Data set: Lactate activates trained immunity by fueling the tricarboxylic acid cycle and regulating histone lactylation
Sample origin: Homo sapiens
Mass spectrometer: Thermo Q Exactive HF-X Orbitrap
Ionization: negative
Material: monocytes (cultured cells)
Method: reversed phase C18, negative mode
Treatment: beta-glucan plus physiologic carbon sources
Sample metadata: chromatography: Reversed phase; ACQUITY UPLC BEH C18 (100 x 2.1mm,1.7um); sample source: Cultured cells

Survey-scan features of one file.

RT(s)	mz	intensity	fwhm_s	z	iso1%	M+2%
576	377.295	1.7e4	19	-	-	-
576	625.452	1.5e4	9	-	-	-
576	74.025	1.4e4	57	-	-	-
576	179.035	1.3e4	8	-	-	-
576	445.260	1.1e4	42	-	-	-
576	683.507	9.4e3	5	-	-	-
576	747.567	1.5e5	25	-	-	-
576	621.306	1.5e5	3	1	34	-
576	395.244	4.0e4	3	1	20	-
576	698.515	1.8e4	12	-	-	-
576	383.291	1.7e4	3	-	-	-
576	481.235	1.6e4	4	1	34	-
576	763.515	1.1e4	17	-	-	-
577	583.476	5.0e4	3	1	43	-
577	566.289	4.5e4	3	1	30	-
577	634.316	3.7e4	3	1	42	-
577	571.289	3.7e4	4	-	-	-
577	345.210	3.1e4	3	-	-	-
577	452.278	1.9e4	5	-	-	-
577	749.576	1.6e4	23	-	-	-
577	361.164	1.4e4	4	-	-	-
577	805.525	1.2e4	9	-	-	-
577	540.330	9.6e3	2	-	-	-
578	319.189	3.4e4	3	-	-	-
578	772.532	1.5e4	21	-	-	-
578	99.009	1.0e4	19	-	-	-
578	469.265	1.4e5	10	-	-	-
578	321.243	9.1e4	3	1	21	-
578	433.330	3.4e4	5	1	30	-
578	124.007	2.6e4	7	-	-	-
578	423.260	2.5e4	8	1	21	-
578	105.019	2.4e4	38	-	-	-
578	822.531	2.3e4	8	1	39	-
578	457.246	2.3e4	58	-	-	-
578	180.973	2.1e4	6	-	-	-
578	681.510	2.0e4	8	-	-	-
578	377.318	1.5e4	8	-	-	-
578	378.290	1.4e4	17	-	-	-
578	453.271	1.4e4	8	-	-	-
578	894.552	1.3e4	8	-	-	-
578	534.261	1.3e4	5	-	-	-
578	391.304	1.1e4	8	-	-	-
579	450.262	2.5e5	3	1	23	-
579	697.619	1.5e5	5	1	50	12
579	645.305	1.4e5	3	1	31	10
579	748.573	6.6e4	23	-	-	-
579	433.236	4.4e4	3	-	-	-
579	435.251	2.9e4	4	-	-	-
579	804.521	2.3e4	10	-	-	-
579	693.545	2.2e4	5	1	33	-
579	398.270	2.2e4	3	-	-	-
579	436.253	1.7e4	2	-	-	-
579	411.348	1.6e4	11	-	-	-
579	711.635	1.5e4	9	1	44	-
579	750.548	1.4e4	9	-	-	-
579	527.446	1.3e4	10	-	-	-
579	840.580	1.3e4	12	1	51	-
579	764.554	1.1e4	11	-	-	-
579	133.051	1.0e4	70	-	-	-
579	379.278	1.8e5	36	-	-	-
579	533.287	5.9e4	3	-	-	-
579	376.774	9.6e3	37	-	-	-
579	699.518	9.5e3	18	-	-	-
580	323.259	1.1e5	3	1	23	-
580	592.266	6.9e4	4	1	30	-
580	337.205	5.2e4	3	-	-	-
580	686.334	5.0e4	3	1	38	-
580	350.270	4.0e4	3	-	-	-
580	570.284	3.4e4	3	-	-	-
580	748.309	1.3e4	4	-	-	-
580	91.337	1.1e4	10	-	-	-
580	131.072	1.3e5	3	-	-	-
580	433.259	7.8e4	3	1	27	-
580	680.321	7.8e4	4	1	36	-
580	552.308	6.0e4	3	1	33	-
580	153.085	5.8e4	3	-	-	-
580	393.295	3.3e4	8	-	-	-
580	131.073	3.1e4	3	-	-	-
580	341.270	2.6e4	4	-	-	-
580	377.291	2.5e4	38	-	-	-
580	463.226	2.2e4	4	-	-	-
580	329.248	2.1e4	43	-	-	-
580	153.087	1.9e4	3	-	-	-
580	227.129	1.8e4	33	-	-	-
580	342.265	1.8e4	2	-	-	-
580	131.324	1.1e4	2	-	-	-
580	241.217	1.0e4	8	-	-	-
581	471.252	4.1e4	4	1	32	-
581	557.289	3.6e4	3	1	32	-
581	486.343	1.5e4	4	-	-	-
581	596.299	9.7e3	3	-	-	-
582	528.308	2.6e4	3	-	-	-
582	425.284	1.8e4	4	-	-	-
582	147.085	1.8e4	2	-	-	-
582	125.072	1.6e4	3	-	-	-
582	568.266	1.5e4	4	-	-	-
582	621.306	2.5e5	4	1	32	6
582	299.201	7.6e4	3	1	19	-
582	557.363	6.6e4	4	1	28	-
582	597.304	5.6e4	3	1	26	-
582	121.319	1.0e4	5	-	-	-
583	632.321	9.1e4	4	1	30	-
583	377.259	8.8e4	10	-	-	-
583	409.307	2.9e4	4	-	-	-
583	504.309	2.1e4	4	-	-	-
583	239.202	1.4e4	5	-	-	-
583	145.098	1.2e4	39	-	-	-
583	115.319	1.0e4	2	-	-	-
583	381.260	9.9e3	2	-	-	-
583	110.976	1.1e5	3	-	-	-
583	415.225	6.8e4	2	-	-	-
583	577.255	3.3e4	2	-	-	-
583	629.519	3.0e4	3	-	-	-
583	546.283	1.4e4	3	-	-	-
583	74.312	1.1e4	2	-	-	-
584	127.319	7.6e4	6	-	-	-
584	608.320	2.9e4	4	1	33	-
584	127.570	2.0e4	5	-	-	-
584	919.520	2.0e4	3	-	-	-
584	127.320	1.9e4	5	-	-	-
584	522.284	1.4e4	4	-	-	-
584	199.098	1.3e4	141	-	-	-
584	478.294	1.2e4	3	-	-	-
585	533.288	9.1e4	4	1	25	-
585	592.265	5.9e4	4	-	-	-
585	580.305	4.4e4	4	-	-	-
585	570.284	3.6e4	4	-	-	-
585	257.227	1.7e4	5	-	-	-
585	777.538	1.6e4	26	-	-	-
585	127.324	1.3e4	2	-	-	-
585	934.534	1.2e4	5	-	-	-
585	381.231	1.2e4	3	-	-	-
585	120.820	8.0e4	3	-	-	-
585	580.326	7.6e4	4	1	25	-
585	303.798	2.7e4	4	-	-	-
585	120.822	2.6e4	3	-	-	-
585	520.980	2.0e4	4	-	-	-
585	121.071	1.3e4	2	-	-	-
585	523.462	1.2e4	2	-	-	-
586	131.072	2.4e5	4	-	-	-
586	131.322	7.0e4	4	-	-	-
586	131.073	5.7e4	4	-	-	-
586	525.300	3.7e4	4	-	-	-
586	1049.565	3.4e4	3	-	-	-
586	208.977	2.2e4	12	-	-	-
586	529.280	2.2e4	4	-	-	-
586	131.324	2.1e4	4	-	-	-
586	594.320	1.8e4	2	-	-	-
586	527.607	1.5e4	4	-	-	-
586	552.308	2.2e5	4	1	31	-
586	153.085	2.1e5	3	-	-	-
586	153.336	6.2e4	3	-	-	-
586	153.087	5.5e4	4	-	-	-
586	602.289	4.6e4	4	-	-	-
586	303.800	3.4e4	2	-	-	-
586	557.289	3.2e4	4	-	-	-
586	654.341	2.9e4	3	-	-	-
586	168.989	1.9e4	62	-	-	-
586	224.069	1.7e4	4	-	-	-
586	786.568	1.5e4	23	1	62	-
586	568.304	1.4e4	4	-	-	-
586	196.038	1.4e4	3	-	-	-
586	602.301	1.3e4	3	-	-	-
586	536.276	1.2e4	4	-	-	-
586	969.612	1.1e4	9	-	-	-
587	528.309	7.8e4	3	1	34	-
587	633.493	6.5e4	3	1	40	-
587	526.313	6.0e4	3	-	-	-
587	125.072	5.4e4	3	-	-	-
587	75.306	4.0e4	3	-	-	-
587	313.217	1.8e4	4	-	-	-
587	125.073	1.6e4	2	-	-	-
587	441.279	1.6e4	2	-	-	-
588	147.085	7.4e4	3	-	-	-
588	486.283	2.8e4	5	-	-	-
588	538.293	2.7e4	5	-	-	-
588	147.336	1.9e4	2	-	-	-
588	283.228	1.5e4	4	-	-	-
588	812.526	1.4e4	9	-	-	-
588	309.280	1.4e4	9	-	-	-
588	399.254	1.1e5	3	1	24	-
588	119.071	3.2e4	3	-	-	-
588	151.061	1.5e4	117	-	-	-
588	321.243	1.4e4	2	-	-	-
588	562.316	1.2e4	2	-	-	-
589	614.349	1.3e5	2	1	39	-
589	526.293	1.0e5	2	-	-	-
589	609.494	8.6e4	4	1	40	-
589	504.309	8.2e4	3	1	30	-
589	141.085	5.4e4	3	-	-	-
589	345.205	4.3e4	3	1	18	-
589	514.293	3.9e4	3	-	-	-
589	171.066	1.6e4	150	-	-	-
589	544.264	1.5e4	2	-	-	-
589	141.087	1.5e4	3	-	-	-
589	323.223	1.3e4	2	-	-	-
589	697.620	1.2e4	4	-	-	-
589	141.336	1.2e4	2	-	-	-
589	367.286	1.2e4	4	-	-	-
589	185.118	9.3e3	15	-	-	-
